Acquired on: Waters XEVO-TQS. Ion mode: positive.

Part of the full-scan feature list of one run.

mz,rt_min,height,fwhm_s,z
346.280,4.24,5.0e6,21,-
431.086,4.24,4.8e6,31,-
422.318,4.24,4.6e6,24,-
428.078,4.29,8.3e6,24,-
345.128,4.29,7.7e6,15,-
287.779,4.29,7.6e6,99,-
345.896,4.29,7.6e6,131,-
247.136,4.29,7.5e6,65,-
286.627,4.29,7.3e6,103,-
345.768,4.29,7.3e6,163,-
286.755,4.29,7.0e6,112,-
287.587,4.29,7.0e6,112,-
346.088,4.29,6.6e6,128,-
260.961,4.29,5.9e6,71,-
301.860,4.29,5.8e6,118,-
343.976,4.29,5.3e6,58,-
345.576,4.29,5.3e6,137,-
430.382,4.29,5.1e6,58,-
343.719,4.29,4.5e6,53,-
261.153,4.29,4.4e6,115,-
230.622,4.34,7.5e6,106,-
315.173,4.34,7.0e6,80,-
230.558,4.34,6.2e6,52,-
231.263,4.34,6.1e6,93,-
167.129,4.34,6.0e6,128,-
316.197,4.34,4.9e6,65,-
343.848,4.34,4.5e6,46,-
456.945,4.40,7.8e6,122,-
456.881,4.40,6.6e6,131,-
167.065,4.40,6.1e6,131,-
119.958,4.40,5.8e6,131,-
166.617,4.40,5.5e6,125,-
302.564,4.40,5.2e6,68,-
146.904,4.40,4.8e6,65,-
260.769,4.40,4.7e6,137,-
246.752,4.49,7.6e6,61,-
288.035,4.49,7.6e6,112,-
247.200,4.49,7.4e6,74,-
329.766,4.49,7.2e6,131,-
191.067,4.49,6.7e6,128,-
